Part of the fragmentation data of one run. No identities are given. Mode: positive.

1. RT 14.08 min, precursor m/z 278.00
ms2 = {276.14: 22, 277.99: 100}

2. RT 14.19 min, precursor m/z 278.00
ms2 = {276.14: 21, 277.97: 100}

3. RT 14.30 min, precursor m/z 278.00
ms2 = {275.94: 32, 278.01: 100}

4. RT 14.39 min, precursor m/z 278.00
ms2 = {275.94: 24, 277.95: 100, 278.16: 4}

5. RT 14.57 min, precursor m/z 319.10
ms2 = {318.58: 2, 319.07: 100, 319.24: 13}

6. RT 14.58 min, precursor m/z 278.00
ms2 = {275.94: 29, 276.19: 8, 278.00: 100, 278.38: 11}

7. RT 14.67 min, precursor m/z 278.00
ms2 = {276.17: 18, 277.95: 100}

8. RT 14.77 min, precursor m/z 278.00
ms2 = {276.14: 100, 277.97: 86}

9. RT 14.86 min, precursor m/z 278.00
ms2 = {276.12: 100, 277.71: 10, 278.06: 94}

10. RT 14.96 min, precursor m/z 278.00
ms2 = {276.08: 29, 276.49: 4, 278.04: 100}

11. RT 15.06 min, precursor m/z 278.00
ms2 = {275.97: 32, 276.49: 6, 277.91: 100}

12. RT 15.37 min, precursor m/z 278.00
ms2 = {276.00: 33, 276.46: 38, 277.72: 9, 278.02: 100}

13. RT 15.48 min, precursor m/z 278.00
ms2 = {276.00: 39, 278.04: 100}

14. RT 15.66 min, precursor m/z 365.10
ms2 = {363.12: 100}

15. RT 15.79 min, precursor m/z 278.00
ms2 = {276.07: 20, 277.65: 34, 278.08: 100}

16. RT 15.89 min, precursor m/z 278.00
ms2 = {276.05: 100, 277.65: 84, 277.93: 50, 278.16: 98}

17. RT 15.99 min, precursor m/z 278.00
ms2 = {276.06: 26, 277.90: 100}

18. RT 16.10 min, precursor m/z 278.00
ms2 = {275.92: 1, 277.90: 100, 278.05: 23}

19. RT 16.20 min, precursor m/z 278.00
ms2 = {276.10: 8, 278.08: 100, 278.39: 5}

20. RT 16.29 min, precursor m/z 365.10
ms2 = {362.10: 57, 363.10: 34, 364.93: 22, 365.22: 100}

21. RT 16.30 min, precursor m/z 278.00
ms2 = {259.01: 1, 276.10: 5, 278.05: 100, 278.38: 3}

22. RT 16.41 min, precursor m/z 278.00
ms2 = {259.01: 1, 276.12: 23, 278.01: 100}

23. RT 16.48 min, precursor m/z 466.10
ms2 = {464.10: 23, 465.98: 100, 466.19: 68}

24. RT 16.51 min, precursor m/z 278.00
ms2 = {276.10: 100, 276.41: 38, 278.02: 84}

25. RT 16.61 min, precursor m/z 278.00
ms2 = {234.89: 19, 276.06: 11, 278.03: 100}

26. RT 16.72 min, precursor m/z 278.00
ms2 = {234.89: 13, 276.04: 19, 276.22: 11, 278.03: 100}

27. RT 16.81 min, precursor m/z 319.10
ms2 = {318.12: 5, 319.03: 100, 319.30: 11}

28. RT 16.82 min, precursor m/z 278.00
ms2 = {276.19: 100, 278.02: 95, 278.38: 15}

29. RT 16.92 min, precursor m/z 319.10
ms2 = {317.21: 2, 319.09: 100}

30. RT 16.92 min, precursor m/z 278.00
ms2 = {276.16: 56, 276.48: 4, 277.99: 100, 278.38: 10}

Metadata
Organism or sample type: Heteropterys umbellata
Acquired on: Amazon SL (Bruker Daltonics amaZon series)
Preparation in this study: Dried plant material extracted with 80% ethanol. Phenomenex C18 Luna column (250x4.6 mm, 5 um), Bruker Amazon SL ion trap, ESI positive, MRM with diclofenac internal standard.
Extract: 80% ethanol
Method: LC-MS/MS MRM positive mode, ion trap
Material: stem bark
Title: Quantification and validation (MRM) of analysis - compounds isolated from Heteropterys umbellata (Malpighiaceae)
Accession: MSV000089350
